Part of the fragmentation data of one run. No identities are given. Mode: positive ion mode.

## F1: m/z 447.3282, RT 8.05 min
strong (>30%): 251.187
medium (5-30%): 149.063 176.970 260.187 273.169

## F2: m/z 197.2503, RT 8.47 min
strong (>30%): 161.097 179.108
medium (5-30%): 180.111
weak (<5%): 151.113 162.100

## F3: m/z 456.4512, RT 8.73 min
strong (>30%): 259.156
medium (5-30%): 260.159 277.166 421.209
weak (<5%): 203.129

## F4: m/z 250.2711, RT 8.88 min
strong (>30%): 163.134 171.103 185.116 193.085
medium (5-30%): 176.970

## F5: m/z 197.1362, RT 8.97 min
strong (>30%): 161.097 179.108
medium (5-30%): 180.111
weak (<5%): 151.113 162.100

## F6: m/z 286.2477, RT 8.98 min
strong (>30%): 172.134
medium (5-30%): 154.124 173.138 197.118
weak (<5%): 176.970

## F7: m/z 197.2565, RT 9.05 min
strong (>30%): 161.097 179.108
medium (5-30%): 180.111
weak (<5%): 151.113 162.100

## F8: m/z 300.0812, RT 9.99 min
strong (>30%): 186.150
medium (5-30%): 187.153 259.156
weak (<5%): 154.124 206.192

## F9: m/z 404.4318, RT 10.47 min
strong (>30%): 219.103 220.106 253.106
medium (5-30%): 176.970 202.134 227.129 231.124 257.249 317.151 386.257

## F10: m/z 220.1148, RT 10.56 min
strong (>30%): 157.102 201.092 215.129
medium (5-30%): 175.113 176.970

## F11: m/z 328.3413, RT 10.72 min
strong (>30%): 172.134
medium (5-30%): 173.138 253.181 265.145 267.161 272.239
weak (<5%): 176.970 186.150 249.150 303.172 319.156

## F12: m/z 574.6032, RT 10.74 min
strong (>30%): 313.276 331.286
medium (5-30%): 176.970 314.279 332.290 539.291 540.296

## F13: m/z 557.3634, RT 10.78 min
strong (>30%): 313.276
medium (5-30%): 176.970 314.279 317.151 331.286 332.290 539.291

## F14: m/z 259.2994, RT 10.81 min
strong (>30%): 163.113 227.129 245.140
medium (5-30%): 181.123 185.118 191.108 203.129 209.118 210.158 228.133 229.145 239.129 246.143 249.148

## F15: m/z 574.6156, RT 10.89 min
strong (>30%): 313.276 331.286
medium (5-30%): 234.223 314.279 332.289 539.291 540.295
weak (<5%): 176.970 285.281 291.197

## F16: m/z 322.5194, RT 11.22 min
strong (>30%): 161.156 176.970 223.134 235.207 247.155 262.255 265.181 269.176 275.202 283.155 293.213 309.208

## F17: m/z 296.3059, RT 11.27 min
strong (>30%): 196.207 210.223
medium (5-30%): 197.210 211.226
weak (<5%): 176.970

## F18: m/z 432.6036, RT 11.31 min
strong (>30%): 418.284
medium (5-30%): 150.872 176.970 216.150 297.300 307.192 343.250

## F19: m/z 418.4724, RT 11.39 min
strong (>30%): 176.970 207.139 209.142 225.150 283.228 293.213 295.229 344.253 388.236 395.244

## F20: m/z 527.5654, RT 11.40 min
strong (>30%): 176.097 418.284
medium (5-30%): 176.970 264.145 328.258

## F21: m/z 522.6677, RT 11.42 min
strong (>30%): 325.239 327.255
medium (5-30%): 326.243 328.258 343.250
weak (<5%): 487.293

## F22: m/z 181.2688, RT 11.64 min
strong (>30%): 163.113
medium (5-30%): 164.116

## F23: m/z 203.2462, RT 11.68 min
strong (>30%): 181.123
medium (5-30%): 181.122 181.125
weak (<5%): 176.970

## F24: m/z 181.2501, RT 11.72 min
strong (>30%): 163.113
medium (5-30%): 153.128 164.116
weak (<5%): 176.970

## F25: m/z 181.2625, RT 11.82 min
strong (>30%): 163.113
medium (5-30%): 164.116 176.970

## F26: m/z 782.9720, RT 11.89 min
strong (>30%): 253.218 260.851 261.185 272.239
medium (5-30%): 209.155 235.207 269.213 277.218 285.281 293.213 295.228 311.224 388.236 391.274

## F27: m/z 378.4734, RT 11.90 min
strong (>30%): 176.970 189.188 307.229

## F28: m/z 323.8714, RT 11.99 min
strong (>30%): 273.187
medium (5-30%): 161.097 181.102 219.139 255.176 274.190 291.197 320.209
weak (<5%): 176.970 226.124 237.165

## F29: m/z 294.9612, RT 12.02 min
strong (>30%): 295.153

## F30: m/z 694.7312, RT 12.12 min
strong (>30%): 259.156 313.276 497.386 498.390 515.397
medium (5-30%): 165.796 171.800 260.159 314.279 495.334 496.338 499.393 516.401
weak (<5%): 513.345

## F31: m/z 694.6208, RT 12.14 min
strong (>30%): 259.156 313.276 497.386 498.390 515.397
medium (5-30%): 165.796 171.800 260.159 314.279 495.334 496.338 499.393 516.401
weak (<5%): 513.345

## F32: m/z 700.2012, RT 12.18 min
strong (>30%): 233.146 349.718
medium (5-30%): 174.860 175.110 233.815 350.220 692.718 697.530 698.384 698.534

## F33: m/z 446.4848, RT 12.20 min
strong (>30%): 175.110 223.158 279.233 350.219
medium (5-30%): 149.107 176.970 311.260 442.866

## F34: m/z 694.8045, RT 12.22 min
strong (>30%): 259.156 313.276 497.386 498.390 515.397
medium (5-30%): 165.796 171.800 260.159 314.279 499.393 516.401
weak (<5%): 495.334 517.404

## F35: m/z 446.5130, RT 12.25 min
strong (>30%): 223.158 313.276
medium (5-30%): 149.107 176.970 279.233 311.260

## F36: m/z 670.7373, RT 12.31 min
strong (>30%): 311.260 329.271
medium (5-30%): 312.263 330.274 473.314 491.324
weak (<5%): 325.115 635.367

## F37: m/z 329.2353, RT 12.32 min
strong (>30%): 311.260
medium (5-30%): 219.212 237.223
weak (<5%): 149.133

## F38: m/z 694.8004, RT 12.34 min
strong (>30%): 259.156 311.260 313.276 497.386 498.390 515.397
medium (5-30%): 165.796 314.279 330.274 355.286 497.350 498.354 499.393 516.401

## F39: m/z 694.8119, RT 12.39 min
strong (>30%): 259.156 497.386 498.390 515.397
medium (5-30%): 165.796 285.244 313.276 314.279 325.239 355.286 402.251 497.350 498.353 516.400

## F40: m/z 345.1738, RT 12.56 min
strong (>30%): 155.108 203.129
medium (5-30%): 153.092 171.103 185.118 193.123 251.202 273.187 277.218 298.349 321.208 325.239 329.271 339.219

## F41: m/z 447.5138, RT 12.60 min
strong (>30%): 415.273
medium (5-30%): 149.101 176.970 245.140 259.156 363.217 413.256 416.276

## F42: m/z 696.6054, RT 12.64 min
strong (>30%): 337.276 355.286
medium (5-30%): 263.238 277.218 329.271 338.279 356.290 365.232 369.230 447.299 497.350 497.386 499.329 517.340

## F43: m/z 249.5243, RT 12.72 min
strong (>30%): 231.139
medium (5-30%): 176.970 179.071 227.166 232.143 235.207

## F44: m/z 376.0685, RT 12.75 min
strong (>30%): 187.134 277.218
medium (5-30%): 155.108 173.118 177.128 188.137 195.139 203.129 227.166 241.181 259.207 291.234 309.244 323.260

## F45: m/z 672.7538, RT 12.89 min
strong (>30%): 331.286 475.329
medium (5-30%): 251.202 298.349 313.276 332.290 346.276 359.245 381.264 476.333 483.371 493.340 637.383 638.387

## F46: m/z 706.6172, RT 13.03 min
strong (>30%): 509.350 510.354
medium (5-30%): 479.339 511.357 527.361 528.364
weak (<5%): 170.119 325.239 480.343

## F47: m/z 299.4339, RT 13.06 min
strong (>30%): 249.186 267.197
medium (5-30%): 151.113 155.108 173.118 250.190 251.202 268.200 281.213 291.195
weak (<5%): 187.134 213.165 231.176 237.223

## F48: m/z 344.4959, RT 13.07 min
strong (>30%): 203.129 249.186 267.197 277.218 291.234 309.244 328.265
medium (5-30%): 185.118 193.160 250.190 251.202 279.234 281.213 299.224

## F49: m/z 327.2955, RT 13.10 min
strong (>30%): 325.237
medium (5-30%): 155.108 159.118 161.133 173.133 176.970 240.085 251.202 257.192 275.202 277.218 279.233 311.260

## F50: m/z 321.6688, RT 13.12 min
strong (>30%): 273.186 291.197 305.213
medium (5-30%): 163.113 165.092 176.970 193.123 245.191 271.171 274.190 288.197 289.181 292.201 319.276

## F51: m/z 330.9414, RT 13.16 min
strong (>30%): 313.276
medium (5-30%): 219.176 239.238 251.202 252.205 257.249 314.279 325.115
weak (<5%): 163.061 166.145 314.284

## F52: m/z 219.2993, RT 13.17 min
strong (>30%): 166.145
medium (5-30%): 163.061 166.146 176.970

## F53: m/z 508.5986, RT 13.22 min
strong (>30%): 311.260 329.271
medium (5-30%): 237.223 255.233 312.263 330.274
weak (<5%): 473.314

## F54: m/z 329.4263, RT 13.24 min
strong (>30%): 219.212 237.223 255.233 311.260
medium (5-30%): 149.133 163.149 220.215 238.226 251.202 254.176 256.237 312.263 313.267 313.276

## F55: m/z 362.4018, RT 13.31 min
strong (>30%): 189.113 203.129
medium (5-30%): 171.103 185.118 204.132 229.145 271.228 295.229 298.349 327.255 331.213 345.229 353.271 356.282

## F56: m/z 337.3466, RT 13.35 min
strong (>30%): 304.193
medium (5-30%): 151.097 168.110 176.970 197.058 260.202 273.187 286.182 305.196 305.213 335.221 335.258

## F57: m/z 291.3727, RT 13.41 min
strong (>30%): 151.097 289.179
medium (5-30%): 176.970 260.166 274.218 281.213

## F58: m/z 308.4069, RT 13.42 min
strong (>30%): 151.097
medium (5-30%): 151.076 152.101 153.128 175.149 241.197 259.207 275.202 277.218 291.255 292.258
weak (<5%): 159.118 179.108 278.221

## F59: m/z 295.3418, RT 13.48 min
strong (>30%): 161.133 277.218
medium (5-30%): 149.133 151.113 163.149 171.118 173.134 175.149 185.134 207.139 241.197 259.207 278.221 291.255

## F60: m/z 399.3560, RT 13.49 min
strong (>30%): 199.074 299.164
medium (5-30%): 200.078 300.167
weak (<5%): 225.090 277.218

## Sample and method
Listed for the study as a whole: Synechococcus, environmental samples
Instrument: solariX
Preparation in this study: Solid-phase extraction of DOM (PPL), LC-MS/MS in positive mode on a solariX instrument.
Method: positive mode MS2, solariX
Material: marine dissolved organic matter extract
Data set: DOM Interlab-LCMS 2021- Lab 023
